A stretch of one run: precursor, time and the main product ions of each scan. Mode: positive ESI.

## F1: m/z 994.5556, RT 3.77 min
994.554 46
770.388 16
770.253 2
769.379 27
768.380 100
672.345 4
671.325 8
574.278 2
535.168 2
508.248 3
494.165 2
369.169 4

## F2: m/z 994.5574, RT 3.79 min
994.550 62
770.377 8
769.385 42
768.377 100
671.324 6
622.021 7
353.102 6
351.109 5
122.033 7

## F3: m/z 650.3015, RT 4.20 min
631.276 5
513.695 5
510.216 7
509.208 9
508.203 18
484.236 7
483.232 32
482.226 100
354.162 5
342.153 11
341.151 26
328.134 8
327.131 15
230.120 5
206.083 6
140.068 5
70.063 6

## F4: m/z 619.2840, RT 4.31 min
558.017 37
541.008 8
540.005 100
478.979 6
477.989 31
475.995 19
457.989 4
455.988 17
453.223 4
452.214 9
415.974 10
413.976 11
393.969 17
373.966 4
357.146 3
351.960 7
339.134 6
337.120 4
333.949 4
331.953 7
311.139 14
289.944 6

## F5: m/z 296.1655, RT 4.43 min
285.163 23
282.134 9
271.144 16
241.041 10
225.139 20
212.125 8
165.071 10
164.068 22
156.075 11
136.074 13
125.084 50
124.075 100
110.060 31
96.081 12
84.960 12

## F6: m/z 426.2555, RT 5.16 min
426.253 11
417.242 6
409.205 9
408.747 6
408.243 14
399.739 6
399.232 11
390.232 7
389.272 17
372.257 15
371.258 33
354.251 32
353.247 100
336.239 11
335.238 45
317.227 15
272.173 4
271.170 13
253.156 6
245.152 8
225.165 4
193.122 4

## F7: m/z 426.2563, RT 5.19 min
417.246 16
408.236 10
399.737 10
399.234 9
390.723 8
389.266 20
372.262 17
371.252 20
360.197 6
354.283 6
354.249 14
353.248 100
337.241 7
335.236 32
332.182 6
311.199 9
271.170 9
245.151 15
235.146 6
227.141 6
204.932 7
121.097 7

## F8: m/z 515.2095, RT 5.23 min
435.248 5
419.261 7
396.262 12
395.254 29
368.227 4
157.100 5
142.939 100
135.117 5
123.116 4

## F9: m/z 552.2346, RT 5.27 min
547.224 13
530.224 11
529.207 28
527.200 15
512.205 11
511.200 55
509.181 8
494.194 16
493.191 36
450.267 10
449.256 21
447.235 26
432.245 18
431.246 44
429.237 9
414.244 19
413.235 100
396.222 13
395.225 53
319.155 8
254.985 7
135.121 10

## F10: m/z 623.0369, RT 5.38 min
623.032 100
558.017 26
541.010 9
540.007 81
477.990 30
475.994 18
457.984 5
455.988 10
415.972 10
413.979 9
393.968 14
351.960 5
331.953 8
289.943 4

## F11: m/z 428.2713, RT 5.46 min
411.220 2
374.277 2
373.271 8
357.272 4
356.266 30
355.263 100
337.252 3
319.243 2
273.185 1
261.184 1
259.170 2
254.204 1
247.170 1
245.153 4
227.178 1
227.143 1
213.164 2
199.150 1
161.132 1
159.116 2
147.117 1
145.102 1

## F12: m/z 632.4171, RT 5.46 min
632.410 2
623.904 2
623.404 3
483.264 3
466.252 4
465.251 14
447.243 7
437.780 3
437.272 6
431.276 9
428.270 7
419.765 4
419.266 5
410.256 5
375.280 3
374.277 17
373.274 39
357.270 7
356.267 29
355.263 100
337.254 7
245.156 3

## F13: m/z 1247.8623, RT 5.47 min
855.537 1
842.578 3
841.572 16
840.569 54
839.564 100
837.543 1
836.610 2
835.615 3
834.627 1
819.585 2
818.589 8
817.585 5
450.283 1
449.281 1
433.281 2
432.281 8
431.277 33
427.322 4
426.325 5
373.276 2

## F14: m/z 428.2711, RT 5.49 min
411.221 2
393.213 2
377.245 2
374.274 2
373.270 7
357.267 4
356.267 32
355.263 100
337.254 5
319.241 2
261.187 3
247.168 3
245.156 3
241.193 2
235.169 2
213.163 1
199.150 2
193.121 2
173.132 2
159.118 2
133.101 2
131.084 2

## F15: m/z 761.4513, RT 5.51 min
761.445 100
453.252 7

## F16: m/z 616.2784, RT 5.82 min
558.009 33
540.006 100
512.211 18
511.213 29
495.207 22
494.198 15
493.192 56
475.992 26
431.243 25
415.971 20
413.237 73
396.223 14
395.222 72
351.957 18
319.124 15
213.969 17
172.943 55
136.925 42

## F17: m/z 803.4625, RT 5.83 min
803.458 100
801.451 6
700.953 5
623.051 5
415.273 7
414.274 6
345.179 5

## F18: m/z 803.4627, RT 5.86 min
803.459 100
755.131 5
672.921 4
416.296 11
415.283 34
90.980 5

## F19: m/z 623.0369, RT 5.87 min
623.032 100
558.014 22
541.005 6
540.006 73
477.987 23
475.994 14
457.980 4
455.984 11
415.974 12
413.976 8
393.970 15
351.960 5
331.956 6
289.942 4

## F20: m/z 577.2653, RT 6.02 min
531.228 10
515.219 7
514.220 23
513.219 100
497.203 8
496.212 20
495.209 94
451.278 6
435.271 4
434.269 7
433.263 29
416.255 19
415.254 73
398.245 7
397.242 41
335.047 4
163.147 5
149.130 5
136.922 7
135.115 10
121.099 4
107.085 5

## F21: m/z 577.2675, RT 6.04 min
531.233 9
515.216 10
514.221 31
513.217 91
499.202 3
497.215 13
496.211 32
495.207 100
435.272 4
434.266 6
433.262 27
417.256 3
417.129 5
416.253 11
415.253 58
398.244 9
397.241 36
305.142 3
163.148 3
149.130 4
135.117 4
95.086 4

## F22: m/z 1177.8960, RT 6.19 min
787.595 4
786.595 12
785.595 22
767.585 3
750.564 2
749.569 7
394.303 3
393.298 10
376.291 10
375.289 39
359.284 5
358.282 31
357.278 100
339.269 2

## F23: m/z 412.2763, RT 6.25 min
395.223 10
359.284 3
358.280 19
357.278 100
339.268 3
321.254 4
275.200 6
249.187 3
247.170 7
233.160 3
229.196 3
221.155 8
215.178 5
195.136 3
189.164 3
163.146 3
161.132 4
149.131 7
147.117 5
135.119 3
121.101 4
95.087 5

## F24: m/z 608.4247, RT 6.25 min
608.418 11
600.416 2
599.915 2
599.415 2
467.269 4
450.257 3
449.258 8
432.253 2
431.247 4
421.781 3
421.278 4
412.777 5
412.274 12
403.270 6
394.266 3
359.285 4
358.283 27
357.278 100
339.268 5
275.201 2
243.208 2
215.180 2

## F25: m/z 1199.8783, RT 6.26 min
810.586 2
809.581 13
808.579 53
807.576 100
608.923 1
608.421 3
434.295 3
433.294 10
417.290 3
416.286 19
415.282 79

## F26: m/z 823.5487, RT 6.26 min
823.540 100
757.510 3
628.901 3
628.395 16
627.896 19
627.391 26
619.397 2
618.886 6
618.378 6
610.383 3
609.383 3
468.270 6
467.266 16
450.265 9
449.258 36
437.267 7
433.272 2
432.250 8
431.252 27
429.220 3
358.282 3
357.277 11

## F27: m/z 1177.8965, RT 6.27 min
788.602 3
787.601 16
786.597 55
785.593 100
769.587 2
768.585 6
767.584 10
749.572 1
394.303 2
393.299 7
377.295 1
376.293 11
375.289 46
359.284 3
358.282 22
357.279 89
339.269 2

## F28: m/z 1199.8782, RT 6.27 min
810.587 3
809.582 14
808.579 50
807.575 100
608.923 2
608.418 2
434.295 3
433.294 10
417.286 3
416.285 17
415.281 72

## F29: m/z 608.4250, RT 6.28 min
608.419 8
600.422 2
599.914 2
599.415 3
467.270 2
450.259 4
449.256 7
431.245 5
421.781 2
421.279 7
413.275 3
412.777 8
412.272 13
403.766 2
403.269 6
394.764 2
394.266 2
359.281 3
358.282 29
357.278 100
339.267 3
247.169 2

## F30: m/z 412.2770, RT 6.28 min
397.308 9
395.227 10
359.286 5
358.282 23
357.277 100
339.265 7
263.199 4
261.181 4
247.170 6
215.176 9
211.149 4
201.166 5
195.140 4
189.162 4
175.146 6
161.131 9
149.133 6
147.118 5
135.116 9
109.101 5
107.088 4
95.088 4

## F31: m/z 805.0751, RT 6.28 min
610.424 1
609.922 1
609.424 5
608.921 10
608.420 12
599.414 2
434.294 2
433.292 15
417.287 2
416.285 19
415.282 100
357.278 5

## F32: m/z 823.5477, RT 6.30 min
628.395 35
627.916 25
627.403 30
609.891 14
609.377 17
467.264 26
450.268 22
449.261 100
437.261 15
432.247 35
431.245 27
427.214 16
365.323 22

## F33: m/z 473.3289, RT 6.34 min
473.324 100
471.305 4
449.254 10
447.238 20
438.272 5
435.247 5
431.249 32
430.241 6
429.232 6
415.281 8
413.239 8
395.227 9
308.953 4
306.277 4
253.191 3
80.949 6

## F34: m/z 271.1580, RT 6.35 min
254.279 14
224.937 22
186.222 100
133.100 12
102.125 16
84.960 14

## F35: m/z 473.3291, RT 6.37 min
473.323 100
467.266 11
449.257 15
447.245 23
439.270 5
432.246 7
431.244 14
429.230 10
415.269 9
413.239 10
412.228 8
411.215 5
225.143 6
121.100 6
82.943 5

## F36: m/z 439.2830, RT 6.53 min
439.280 100
437.307 7
421.264 8
377.278 5
352.244 16
336.857 6
330.662 5
251.127 5
205.199 6
203.174 6
149.133 11
129.038 5
128.026 8

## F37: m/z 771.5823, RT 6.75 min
681.381 5
595.137 7
499.360 8
498.378 7
497.358 38
298.208 19
297.203 100
295.159 6
295.120 6

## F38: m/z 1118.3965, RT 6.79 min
646.015 7
645.019 19
644.013 100
515.370 5
498.368 12
497.361 32

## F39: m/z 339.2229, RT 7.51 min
339.219 100
322.211 12
321.209 55
259.120 3
226.090 2
177.097 2
133.989 3
115.976 3
109.103 2
97.967 5
97.064 4

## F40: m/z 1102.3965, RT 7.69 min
645.020 12
644.011 100
643.941 2
482.369 9
481.363 27

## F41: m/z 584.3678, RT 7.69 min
580.365 13
579.357 33
563.370 6
562.348 44
561.348 100
544.341 8
543.342 16
543.134 3
525.336 4

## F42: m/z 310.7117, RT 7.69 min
258.178 7
250.174 6
249.167 21
240.163 100
231.157 49
229.193 6
222.151 19
215.176 8
201.169 5
191.178 5
189.161 9
175.146 5
173.132 8
149.134 5
137.029 6
135.114 10
125.096 5
119.085 10
109.099 7
97.990 16
95.085 6
56.965 6

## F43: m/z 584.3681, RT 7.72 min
580.355 13
579.360 24
565.351 3
563.350 12
562.348 38
561.346 100
558.023 4
550.019 3
544.335 10
543.338 19
543.244 3
203.179 4

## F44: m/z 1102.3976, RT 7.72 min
646.003 6
645.016 21
644.009 100
482.375 8
481.364 23
226.951 3

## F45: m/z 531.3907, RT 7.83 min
531.385 100
529.381 4

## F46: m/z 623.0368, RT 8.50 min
623.032 100
558.016 20
541.005 10
540.007 78
477.990 33
475.995 14
457.984 5
455.986 12
415.973 9
413.977 6
393.970 13
351.960 5
331.953 6

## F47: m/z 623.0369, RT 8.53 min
623.032 100
558.016 27
541.009 10
540.006 87
478.982 7
477.987 30
475.994 16
457.981 6
455.984 13
415.974 11
413.976 10
393.971 12
331.954 8

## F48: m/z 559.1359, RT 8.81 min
559.129 100
140.067 4
82.943 4

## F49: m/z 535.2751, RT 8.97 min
535.270 100
533.284 4
508.281 4
507.278 8
506.220 7
461.246 6
447.225 5
434.246 5
357.096 5
355.073 6
209.079 5
73.049 5

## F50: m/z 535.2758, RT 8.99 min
535.268 100
508.282 7
507.278 13
506.231 4
448.206 4
447.222 6
435.257 10
434.247 3
433.197 5
267.993 4
184.892 3
149.043 4

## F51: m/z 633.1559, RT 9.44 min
633.151 100
431.173 2
358.069 3
357.066 5
343.011 3
301.050 3
281.053 4
269.137 3
223.064 3
184.888 2

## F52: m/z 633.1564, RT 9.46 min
633.151 100
373.097 1
371.094 1
361.026 2
360.035 1
358.068 1
357.069 3
356.066 2
300.067 1
285.007 2
284.809 1
224.061 1
111.042 1
91.061 1

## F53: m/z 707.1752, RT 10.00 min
707.169 100
673.370 5
355.074 5
299.061 5
278.194 5
199.035 7
117.959 5

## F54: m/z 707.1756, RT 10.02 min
707.169 100
705.566 2
373.098 2
371.100 2
367.170 2
361.027 2
359.024 2
357.070 2
356.073 3
355.070 4
343.003 2
326.155 2
311.156 2
302.054 2
300.059 3
225.039 3
224.061 2
109.063 2

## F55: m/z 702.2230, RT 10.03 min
445.114 16
430.087 17
429.087 13
373.084 14
372.101 14
371.097 19
361.022 14
360.032 14
359.029 28
357.065 33
356.072 38
355.068 100
300.061 17
299.061 45
285.008 13
282.052 10
281.051 15
266.997 14
224.070 11
223.062 41
167.057 11
73.049 13

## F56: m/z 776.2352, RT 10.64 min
505.100 9
446.119 11
445.114 14
431.091 8
430.086 18
429.089 22
415.037 12
373.099 8
372.106 12
371.097 36
361.035 11
359.026 23
357.070 21
356.071 26
355.068 100
341.023 8
299.062 28
285.008 15
281.048 17
223.064 10
167.054 8
80.948 11

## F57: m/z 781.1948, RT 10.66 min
781.186 100
446.122 2
430.084 3
429.095 2
373.097 3
372.100 3
371.101 5
361.028 3
359.029 2
358.068 3
357.069 4
356.069 9
355.071 10
329.163 2
301.060 3
300.059 2
299.065 2
285.015 2
266.999 2
225.073 2
167.054 2
149.044 2

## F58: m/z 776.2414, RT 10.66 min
445.121 17
430.083 19
429.084 36
416.035 10
415.027 13
372.096 16
371.096 49
360.027 15
357.071 23
356.072 24
355.070 100
341.007 13
301.059 15
299.059 72
298.084 15
297.080 13
285.010 21
282.053 12
281.052 13
224.063 9
223.064 37
147.063 11

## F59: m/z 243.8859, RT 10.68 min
148.085 7
143.968 5
135.972 6
133.975 13
124.142 5
124.087 100
115.965 10
107.060 7
76.933 8
74.938 11
60.046 7

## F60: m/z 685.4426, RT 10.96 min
685.434 100
330.846 7
323.145 5
237.116 8
198.861 5
181.084 7
123.041 5
64.977 6

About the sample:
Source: Homo sapiens
Instrument: maXis
Study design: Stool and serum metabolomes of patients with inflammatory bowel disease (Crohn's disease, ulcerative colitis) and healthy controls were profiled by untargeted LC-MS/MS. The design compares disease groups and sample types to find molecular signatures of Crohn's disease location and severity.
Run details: clinical group: Crohn's disease; material: feces
Project: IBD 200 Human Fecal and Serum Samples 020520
